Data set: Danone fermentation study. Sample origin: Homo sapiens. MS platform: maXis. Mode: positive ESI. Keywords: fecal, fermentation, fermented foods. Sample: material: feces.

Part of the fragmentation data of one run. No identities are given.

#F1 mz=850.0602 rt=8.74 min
815.554 -> 100
816.068 -> 94
226.946 -> 24
816.542 -> 23
814.544 -> 17
158.967 -> 10
817.054 -> 9
252.874 -> 9
772.040 -> 8
605.472 -> 8

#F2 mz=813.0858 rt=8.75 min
813.087 -> 100
117.090 -> 46
175.134 -> 35
811.560 -> 18
233.174 -> 17
809.557 -> 17
271.155 -> 16
215.139 -> 16
795.540 -> 16
679.460 -> 15

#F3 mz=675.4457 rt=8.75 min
675.448 -> 100
365.133 -> 26
337.106 -> 24
226.953 -> 14
672.449 -> 9
366.135 -> 8
631.417 -> 8
99.078 -> 8
640.905 -> 8
672.976 -> 7

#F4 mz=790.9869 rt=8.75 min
756.492 -> 100
756.989 -> 90
787.041 -> 52
757.486 -> 43
787.557 -> 33
226.954 -> 18
252.879 -> 18
733.500 -> 16
788.541 -> 16
745.187 -> 16

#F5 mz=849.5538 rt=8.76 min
815.563 -> 100
816.065 -> 64
816.569 -> 53
815.049 -> 18
847.063 -> 17
158.960 -> 17
226.956 -> 17
846.562 -> 14
684.641 -> 14
823.235 -> 13

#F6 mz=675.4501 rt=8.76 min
675.450 -> 100
365.135 -> 19
226.950 -> 14
337.107 -> 12
672.957 -> 10
673.473 -> 9
652.435 -> 4
404.918 -> 4
472.901 -> 4
634.626 -> 3

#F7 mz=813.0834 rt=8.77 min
813.081 -> 100
117.090 -> 77
186.121 -> 69
226.950 -> 63
737.494 -> 60
175.130 -> 60
505.336 -> 60
233.173 -> 46
360.752 -> 46
184.889 -> 39

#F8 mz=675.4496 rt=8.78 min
675.451 -> 100
365.140 -> 11
673.467 -> 7
337.101 -> 7
672.973 -> 6
652.449 -> 5
200.954 -> 5
226.953 -> 4
184.882 -> 3
264.182 -> 3

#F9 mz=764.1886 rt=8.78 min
744.846 -> 100
764.195 -> 90
226.955 -> 52
745.505 -> 46
745.171 -> 37
87.046 -> 17
117.091 -> 16
430.934 -> 16
525.354 -> 16
761.865 -> 16

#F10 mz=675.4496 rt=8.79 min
675.450 -> 100
672.975 -> 9
365.134 -> 8
337.104 -> 7
673.472 -> 6
226.951 -> 4
158.965 -> 3
652.430 -> 3
540.885 -> 3
99.079 -> 2

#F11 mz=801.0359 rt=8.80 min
226.949 -> 100
801.039 -> 99
799.527 -> 64
745.195 -> 33
158.964 -> 30
498.896 -> 28
117.088 -> 26
362.925 -> 23
744.851 -> 21
430.916 -> 16

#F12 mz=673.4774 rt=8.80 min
670.945 -> 100
670.443 -> 86
673.476 -> 85
669.925 -> 80
157.120 -> 66
514.811 -> 53
226.949 -> 45
670.331 -> 45
200.952 -> 42
652.447 -> 41

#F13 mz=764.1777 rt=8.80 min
764.188 -> 100
744.845 -> 42
745.184 -> 41
745.510 -> 32
226.948 -> 19
158.965 -> 18
337.110 -> 18
496.327 -> 14
738.521 -> 11
184.891 -> 10

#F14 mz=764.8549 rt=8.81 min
764.861 -> 100
745.514 -> 62
745.178 -> 53
226.954 -> 51
744.846 -> 47
745.854 -> 34
337.103 -> 29
763.212 -> 29
158.963 -> 24
184.886 -> 19

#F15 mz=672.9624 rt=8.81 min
669.931 -> 100
670.440 -> 79
672.965 -> 71
669.431 -> 68
226.954 -> 51
670.948 -> 46
671.443 -> 28
640.400 -> 22
652.440 -> 20
625.298 -> 18

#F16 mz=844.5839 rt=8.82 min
844.586 -> 100
841.566 -> 21
841.906 -> 16
841.236 -> 15
816.054 -> 13
842.098 -> 11
842.578 -> 11
226.949 -> 10
90.977 -> 9
815.545 -> 9

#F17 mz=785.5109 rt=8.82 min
785.513 -> 100
783.534 -> 15
783.038 -> 12
226.951 -> 11
365.140 -> 10
762.501 -> 8
763.014 -> 8
184.888 -> 8
783.600 -> 8
87.045 -> 7

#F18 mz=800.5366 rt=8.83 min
800.533 -> 100
226.951 -> 27
798.073 -> 22
184.890 -> 14
320.869 -> 13
778.540 -> 13
745.848 -> 13
776.533 -> 13
498.915 -> 12
115.073 -> 11

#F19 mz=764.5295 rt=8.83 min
764.530 -> 100
226.950 -> 31
744.845 -> 25
745.186 -> 17
761.869 -> 17
762.529 -> 15
158.963 -> 14
745.518 -> 10
761.804 -> 9
745.859 -> 8

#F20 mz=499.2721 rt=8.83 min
499.273 -> 100
226.951 -> 58
90.977 -> 34
497.380 -> 29
158.962 -> 28
497.331 -> 25
496.578 -> 23
184.893 -> 22
252.876 -> 13
388.856 -> 12

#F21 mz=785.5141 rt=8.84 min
785.516 -> 100
783.034 -> 15
783.549 -> 13
763.012 -> 7
762.520 -> 6
226.953 -> 4
763.508 -> 3
764.206 -> 3
782.836 -> 2
365.132 -> 2

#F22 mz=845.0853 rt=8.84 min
845.083 -> 100
843.570 -> 12
841.572 -> 12
842.597 -> 10
842.102 -> 10
840.902 -> 8
365.140 -> 8
184.884 -> 8
841.913 -> 6
842.239 -> 6

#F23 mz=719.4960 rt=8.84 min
719.494 -> 100
717.017 -> 11
226.948 -> 7
717.484 -> 6
200.116 -> 5
215.163 -> 5
247.221 -> 5
337.101 -> 5
716.802 -> 5
184.891 -> 4

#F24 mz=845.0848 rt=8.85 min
845.085 -> 100
842.602 -> 13
843.570 -> 9
841.572 -> 6
843.098 -> 5
841.902 -> 5
226.950 -> 4
840.897 -> 4
841.229 -> 4
362.936 -> 3

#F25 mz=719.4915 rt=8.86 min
719.495 -> 100
252.878 -> 8
717.486 -> 8
717.015 -> 6
216.922 -> 5
184.889 -> 5
715.478 -> 4
226.953 -> 4
319.204 -> 4
158.964 -> 4

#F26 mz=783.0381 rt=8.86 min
762.507 -> 100
87.043 -> 70
783.043 -> 68
764.520 -> 35
763.010 -> 27
258.158 -> 24
779.530 -> 24
158.963 -> 23
763.849 -> 23
779.811 -> 22

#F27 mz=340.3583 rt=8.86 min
340.358 -> 100
338.104 -> 42
338.338 -> 8
185.885 -> 5
338.062 -> 5
337.108 -> 4
117.107 -> 4
270.074 -> 4
95.049 -> 3
207.137 -> 3

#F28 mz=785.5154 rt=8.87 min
785.515 -> 100
783.532 -> 14
783.038 -> 10
87.044 -> 6
762.512 -> 5
763.016 -> 4
763.520 -> 3
764.520 -> 2
763.835 -> 2
733.985 -> 1

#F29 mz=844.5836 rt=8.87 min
844.581 -> 100
842.603 -> 7
842.099 -> 4
841.572 -> 3
841.889 -> 2
200.947 -> 2
841.239 -> 2
273.187 -> 2
807.995 -> 2
842.238 -> 2

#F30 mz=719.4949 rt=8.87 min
719.494 -> 100
717.030 -> 8
184.888 -> 6
226.955 -> 5
216.924 -> 5
717.529 -> 4
157.123 -> 4
717.987 -> 4
699.019 -> 3
320.854 -> 3

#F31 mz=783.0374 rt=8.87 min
783.035 -> 100
762.513 -> 94
763.014 -> 83
87.044 -> 73
763.529 -> 53
226.946 -> 33
733.481 -> 27
779.521 -> 23
764.024 -> 18
733.995 -> 18

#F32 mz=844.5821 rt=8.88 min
844.583 -> 100
842.097 -> 5
841.566 -> 5
842.606 -> 4
842.252 -> 3
841.907 -> 3
226.950 -> 3
841.240 -> 3
840.894 -> 2
117.088 -> 2

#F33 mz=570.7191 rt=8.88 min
570.720 -> 100
184.889 -> 9
90.976 -> 6
215.804 -> 4
337.108 -> 4
527.358 -> 4
226.952 -> 4
368.046 -> 4
200.953 -> 4
567.893 -> 3

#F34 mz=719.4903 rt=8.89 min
719.492 -> 100
717.015 -> 11
184.888 -> 10
717.507 -> 6
157.128 -> 5
320.864 -> 4
352.803 -> 4
447.916 -> 4
226.954 -> 4
177.115 -> 4

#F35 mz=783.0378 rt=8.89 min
783.034 -> 100
763.011 -> 58
762.511 -> 54
87.045 -> 52
763.521 -> 37
779.513 -> 23
226.951 -> 19
764.199 -> 18
739.506 -> 17
733.488 -> 17

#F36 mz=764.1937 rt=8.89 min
764.184 -> 100
745.185 -> 23
744.849 -> 21
745.520 -> 17
226.953 -> 17
762.537 -> 14
216.925 -> 13
745.850 -> 13
727.959 -> 12
87.044 -> 11

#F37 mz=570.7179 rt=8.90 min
570.721 -> 100
226.949 -> 4
184.889 -> 3
274.200 -> 2
286.867 -> 2
568.369 -> 2
300.308 -> 2
556.053 -> 2
563.375 -> 2
140.976 -> 2

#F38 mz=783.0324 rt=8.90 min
783.036 -> 100
763.015 -> 79
762.509 -> 75
763.510 -> 35
226.950 -> 30
779.527 -> 28
87.043 -> 26
764.183 -> 20
229.145 -> 20
733.489 -> 18

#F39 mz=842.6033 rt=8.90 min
842.598 -> 100
840.901 -> 65
117.091 -> 60
226.948 -> 55
430.914 -> 47
200.953 -> 38
839.570 -> 34
795.553 -> 32
621.424 -> 32
447.294 -> 28

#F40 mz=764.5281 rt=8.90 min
764.526 -> 100
226.951 -> 21
745.171 -> 15
762.537 -> 11
175.135 -> 10
744.853 -> 8
101.070 -> 8
761.561 -> 7
761.862 -> 7
420.886 -> 6

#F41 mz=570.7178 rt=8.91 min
570.720 -> 100
184.890 -> 3
267.179 -> 2
200.954 -> 2
248.164 -> 2
567.566 -> 2
215.148 -> 2
226.949 -> 2
525.877 -> 2
305.884 -> 1

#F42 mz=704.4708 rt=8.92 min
704.473 -> 100
226.953 -> 18
430.909 -> 14
365.139 -> 9
701.512 -> 8
701.989 -> 7
158.964 -> 6
702.497 -> 6
498.906 -> 6
694.406 -> 5

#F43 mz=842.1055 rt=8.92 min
842.108 -> 100
226.954 -> 74
362.927 -> 33
839.569 -> 26
634.885 -> 18
294.929 -> 18
117.093 -> 17
273.190 -> 16
822.578 -> 15
622.421 -> 15

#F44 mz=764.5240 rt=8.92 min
764.529 -> 100
226.949 -> 13
744.840 -> 12
762.535 -> 10
745.178 -> 9
762.884 -> 9
727.468 -> 7
762.813 -> 6
745.511 -> 6
762.995 -> 4

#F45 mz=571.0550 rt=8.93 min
571.056 -> 100
226.954 -> 5
438.294 -> 4
247.829 -> 3
90.976 -> 3
184.884 -> 3
568.370 -> 3
545.490 -> 3
186.125 -> 2
157.105 -> 2

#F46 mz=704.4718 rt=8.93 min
704.471 -> 100
226.951 -> 18
430.914 -> 10
702.491 -> 9
701.998 -> 7
362.928 -> 6
365.133 -> 6
702.438 -> 5
184.889 -> 5
681.473 -> 5

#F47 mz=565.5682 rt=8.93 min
282.279 -> 100
310.313 -> 80
565.573 -> 77
226.952 -> 49
327.334 -> 20
563.380 -> 20
90.979 -> 18
309.326 -> 14
362.925 -> 14
158.965 -> 13

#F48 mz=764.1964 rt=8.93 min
764.188 -> 100
226.950 -> 16
744.859 -> 12
745.179 -> 9
762.543 -> 7
81.033 -> 6
216.925 -> 6
90.977 -> 6
761.861 -> 5
745.522 -> 5

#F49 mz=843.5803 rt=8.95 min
843.578 -> 100
841.597 -> 17
841.905 -> 17
841.239 -> 14
175.134 -> 9
621.422 -> 9
81.032 -> 8
226.947 -> 8
677.447 -> 8
840.889 -> 7

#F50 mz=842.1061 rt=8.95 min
842.105 -> 100
226.951 -> 79
175.135 -> 52
362.926 -> 43
834.580 -> 42
117.092 -> 39
795.555 -> 35
840.594 -> 35
822.897 -> 33
233.175 -> 33

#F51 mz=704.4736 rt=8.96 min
704.471 -> 100
226.953 -> 13
430.915 -> 12
701.987 -> 6
702.493 -> 6
362.928 -> 5
158.962 -> 4
81.033 -> 4
224.168 -> 4
681.973 -> 3

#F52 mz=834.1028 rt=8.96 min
830.566 -> 100
830.054 -> 49
226.948 -> 47
831.050 -> 39
244.165 -> 30
117.091 -> 23
215.150 -> 22
737.495 -> 22
175.134 -> 22
807.568 -> 20

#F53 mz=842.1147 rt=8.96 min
842.108 -> 100
226.950 -> 82
117.090 -> 30
566.890 -> 27
252.885 -> 22
158.962 -> 22
839.600 -> 18
233.182 -> 17
84.978 -> 15
634.473 -> 15

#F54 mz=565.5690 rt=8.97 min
565.570 -> 100
282.281 -> 61
310.311 -> 60
299.308 -> 19
226.950 -> 17
309.327 -> 15
283.284 -> 13
311.314 -> 12
327.334 -> 11
158.963 -> 10

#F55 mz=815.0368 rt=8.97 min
815.041 -> 100
791.539 -> 14
226.949 -> 11
812.563 -> 9
812.061 -> 8
792.028 -> 8
337.123 -> 7
184.886 -> 7
786.010 -> 6
678.606 -> 6

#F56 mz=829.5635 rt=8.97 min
829.564 -> 100
226.951 -> 23
117.093 -> 16
215.152 -> 12
352.800 -> 11
101.098 -> 11
158.961 -> 10
186.128 -> 10
806.545 -> 10
807.056 -> 10

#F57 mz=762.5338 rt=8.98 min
762.536 -> 100
758.544 -> 95
158.966 -> 66
496.335 -> 66
117.094 -> 65
305.879 -> 57
760.572 -> 57
389.257 -> 54
175.132 -> 52
352.799 -> 51

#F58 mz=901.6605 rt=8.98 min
587.548 -> 100
588.556 -> 54
226.953 -> 36
589.555 -> 16
362.930 -> 9
815.526 -> 7
814.552 -> 6
899.628 -> 6
829.552 -> 6
873.600 -> 6

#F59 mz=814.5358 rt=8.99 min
814.535 -> 100
812.561 -> 13
812.063 -> 13
792.035 -> 6
87.044 -> 6
791.529 -> 5
226.952 -> 5
763.025 -> 4
764.201 -> 2
587.568 -> 2

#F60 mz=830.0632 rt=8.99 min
830.058 -> 100
828.555 -> 71
226.953 -> 44
827.605 -> 21
737.510 -> 18
158.965 -> 16
807.558 -> 16
216.922 -> 15
175.136 -> 15
99.081 -> 14

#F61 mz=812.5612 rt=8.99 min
791.534 -> 100
792.031 -> 71
812.566 -> 50
87.042 -> 47
792.526 -> 36
226.950 -> 27
764.192 -> 24
587.547 -> 22
90.978 -> 21
792.582 -> 20

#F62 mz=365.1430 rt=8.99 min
90.978 -> 100
158.964 -> 54
226.952 -> 48
363.247 -> 34
184.888 -> 29
101.073 -> 24
252.869 -> 20
294.310 -> 19
362.245 -> 17
243.099 -> 15

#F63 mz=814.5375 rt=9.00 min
814.535 -> 100
812.556 -> 12
812.060 -> 11
791.536 -> 7
792.035 -> 4
87.045 -> 4
792.543 -> 2
226.952 -> 2
258.164 -> 2
765.528 -> 2

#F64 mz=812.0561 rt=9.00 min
791.536 -> 100
792.035 -> 77
812.065 -> 57
226.955 -> 35
678.601 -> 23
810.082 -> 17
200.953 -> 17
787.652 -> 16
762.511 -> 16
313.200 -> 15

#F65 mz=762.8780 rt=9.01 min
226.955 -> 100
158.960 -> 59
744.833 -> 57
305.873 -> 55
583.387 -> 53
727.984 -> 47
496.842 -> 43
101.074 -> 41
352.797 -> 41
90.976 -> 40

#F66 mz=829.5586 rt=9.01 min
829.555 -> 100
226.951 -> 16
158.962 -> 11
352.807 -> 11
807.059 -> 11
420.782 -> 11
827.088 -> 9
588.547 -> 9
827.904 -> 9
216.922 -> 9

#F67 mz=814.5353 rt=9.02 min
814.535 -> 100
812.560 -> 11
812.058 -> 8
791.537 -> 6
792.036 -> 5
87.043 -> 4
792.535 -> 2
337.105 -> 2
200.119 -> 1
764.185 -> 1

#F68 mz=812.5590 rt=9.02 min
791.538 -> 100
812.558 -> 80
792.031 -> 79
87.043 -> 50
792.539 -> 42
762.998 -> 22
810.084 -> 17
762.516 -> 16
769.548 -> 15
587.543 -> 14

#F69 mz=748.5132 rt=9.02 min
745.178 -> 100
748.518 -> 92
745.511 -> 91
744.848 -> 77
745.851 -> 40
678.586 -> 19
746.186 -> 15
746.518 -> 12
746.567 -> 10
184.888 -> 9

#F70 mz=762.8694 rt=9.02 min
762.868 -> 100
226.951 -> 74
157.123 -> 58
744.850 -> 45
158.967 -> 44
737.503 -> 44
580.825 -> 42
445.287 -> 42
371.246 -> 41
352.810 -> 40

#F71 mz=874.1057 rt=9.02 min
874.106 -> 100
226.948 -> 20
844.589 -> 13
872.560 -> 10
871.629 -> 7
472.914 -> 7
871.128 -> 5
140.076 -> 5
845.568 -> 5
472.892 -> 5

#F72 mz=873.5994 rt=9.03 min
873.604 -> 100
226.953 -> 21
845.076 -> 9
871.584 -> 6
871.620 -> 6
200.954 -> 5
362.919 -> 5
430.909 -> 5
822.575 -> 5
871.123 -> 5

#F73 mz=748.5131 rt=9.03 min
748.516 -> 100
745.177 -> 85
745.848 -> 49
744.849 -> 48
745.510 -> 43
678.599 -> 18
746.181 -> 17
679.599 -> 15
745.036 -> 12
184.886 -> 10

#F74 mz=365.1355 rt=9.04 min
365.136 -> 100
90.976 -> 10
363.243 -> 8
226.947 -> 8
158.958 -> 5
184.891 -> 4
363.127 -> 2
163.005 -> 2
89.058 -> 1
252.871 -> 1

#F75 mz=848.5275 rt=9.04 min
845.081 -> 100
844.581 -> 85
845.590 -> 58
814.533 -> 33
815.040 -> 28
815.546 -> 19
846.091 -> 15
816.047 -> 11
226.950 -> 8
846.609 -> 7

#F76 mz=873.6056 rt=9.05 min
873.605 -> 100
871.127 -> 5
226.950 -> 5
871.642 -> 4
871.613 -> 4
844.585 -> 3
430.910 -> 3
175.134 -> 3
216.925 -> 3
566.886 -> 2

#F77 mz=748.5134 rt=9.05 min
748.517 -> 100
745.181 -> 54
745.513 -> 30
745.845 -> 17
678.602 -> 17
744.836 -> 16
746.042 -> 11
746.527 -> 7
727.996 -> 4
206.140 -> 4

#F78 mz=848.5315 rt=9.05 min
845.082 -> 100
844.590 -> 64
814.531 -> 53
845.584 -> 45
815.035 -> 27
815.543 -> 22
846.100 -> 15
226.953 -> 13
846.579 -> 11
791.536 -> 10

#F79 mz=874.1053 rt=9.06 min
874.106 -> 100
872.590 -> 11
226.951 -> 8
871.630 -> 5
871.136 -> 5
872.135 -> 4
566.885 -> 4
158.964 -> 3
117.091 -> 2
362.929 -> 2

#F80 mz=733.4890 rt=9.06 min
733.493 -> 100
226.950 -> 41
99.080 -> 14
731.535 -> 13
206.137 -> 13
184.889 -> 12
235.164 -> 11
430.915 -> 11
158.960 -> 10
157.125 -> 9

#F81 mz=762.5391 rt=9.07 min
226.953 -> 100
762.536 -> 99
496.334 -> 72
90.977 -> 48
737.505 -> 40
679.466 -> 39
497.333 -> 38
525.338 -> 38
439.293 -> 35
727.959 -> 35

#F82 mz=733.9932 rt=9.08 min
733.992 -> 100
226.951 -> 23
430.914 -> 15
731.524 -> 12
215.173 -> 9
710.481 -> 8
362.918 -> 7
429.294 -> 7
689.444 -> 6
730.999 -> 6

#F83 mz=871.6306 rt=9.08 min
871.625 -> 100
226.951 -> 71
158.965 -> 46
430.919 -> 40
362.928 -> 38
117.090 -> 35
115.075 -> 29
843.576 -> 28
498.902 -> 26
448.297 -> 22

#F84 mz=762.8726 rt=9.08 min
762.872 -> 100
737.517 -> 72
679.464 -> 64
621.418 -> 54
99.082 -> 49
226.947 -> 43
158.963 -> 42
87.046 -> 37
117.091 -> 37
583.388 -> 37

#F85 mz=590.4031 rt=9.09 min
590.402 -> 100
587.550 -> 89
588.553 -> 42
216.921 -> 4
117.091 -> 4
252.877 -> 4
587.453 -> 3
352.905 -> 3
175.130 -> 3
184.887 -> 3

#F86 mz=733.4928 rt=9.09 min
733.491 -> 100
226.950 -> 13
731.011 -> 9
430.909 -> 7
731.509 -> 7
157.124 -> 6
710.491 -> 5
99.081 -> 4
362.935 -> 4
264.182 -> 4

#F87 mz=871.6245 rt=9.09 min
871.626 -> 100
226.952 -> 78
566.883 -> 62
175.133 -> 43
867.562 -> 40
870.113 -> 40
158.962 -> 32
371.243 -> 29
498.914 -> 29
869.655 -> 28

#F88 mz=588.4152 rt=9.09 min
184.887 -> 100
216.923 -> 74
226.950 -> 69
320.870 -> 60
117.091 -> 50
215.140 -> 48
352.902 -> 39
267.179 -> 38
158.960 -> 37
117.139 -> 36

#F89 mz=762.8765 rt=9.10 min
762.879 -> 100
226.950 -> 71
101.071 -> 56
505.332 -> 53
496.328 -> 52
733.488 -> 50
284.817 -> 45
467.307 -> 41
354.885 -> 40
389.250 -> 39

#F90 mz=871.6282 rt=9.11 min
871.627 -> 100
226.950 -> 75
505.327 -> 32
117.093 -> 29
702.861 -> 28
90.978 -> 27
362.930 -> 25
175.132 -> 25
869.607 -> 24
566.887 -> 21

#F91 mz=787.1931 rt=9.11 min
764.526 -> 100
785.515 -> 89
764.190 -> 60
765.192 -> 46
764.859 -> 26
226.956 -> 23
749.525 -> 16
763.507 -> 16
783.515 -> 14
739.518 -> 12

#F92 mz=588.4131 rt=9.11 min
226.952 -> 100
352.902 -> 69
215.145 -> 54
588.407 -> 49
216.928 -> 39
157.107 -> 38
284.816 -> 36
252.877 -> 29
331.207 -> 28
487.331 -> 26

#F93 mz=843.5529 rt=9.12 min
843.557 -> 100
841.919 -> 35
841.573 -> 34
840.910 -> 14
820.553 -> 12
841.228 -> 12
87.043 -> 10
226.954 -> 9
821.051 -> 7
815.028 -> 6

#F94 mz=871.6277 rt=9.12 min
226.950 -> 100
871.623 -> 100
117.091 -> 56
233.173 -> 37
566.901 -> 36
566.866 -> 34
389.254 -> 32
679.454 -> 32
593.281 -> 30
787.030 -> 30

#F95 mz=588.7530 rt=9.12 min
226.956 -> 100
184.889 -> 92
81.031 -> 88
352.811 -> 85
267.177 -> 70
186.123 -> 45
213.110 -> 44
354.893 -> 41
352.894 -> 40
538.280 -> 40

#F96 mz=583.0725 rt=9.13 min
579.903 -> 100
580.389 -> 81
175.135 -> 69
90.980 -> 65
267.177 -> 64
409.270 -> 52
516.378 -> 48
81.028 -> 47
226.946 -> 47
496.339 -> 44

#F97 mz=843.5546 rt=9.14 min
843.559 -> 100
841.574 -> 14
841.910 -> 12
820.554 -> 11
841.081 -> 9
821.057 -> 8
821.549 -> 6
226.952 -> 5
841.228 -> 4
797.558 -> 3

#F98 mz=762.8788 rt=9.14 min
226.951 -> 100
762.878 -> 76
505.328 -> 47
184.887 -> 38
737.493 -> 32
117.090 -> 32
430.914 -> 29
438.285 -> 27
496.831 -> 27
621.419 -> 27

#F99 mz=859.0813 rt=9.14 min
859.083 -> 100
857.577 -> 60
226.950 -> 28
175.134 -> 20
216.922 -> 20
856.665 -> 18
352.904 -> 17
855.667 -> 17
117.091 -> 17
158.963 -> 16

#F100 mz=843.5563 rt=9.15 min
843.557 -> 100
841.578 -> 14
841.077 -> 10
841.913 -> 9
820.557 -> 6
821.055 -> 5
840.894 -> 4
87.045 -> 4
841.236 -> 3
226.952 -> 3
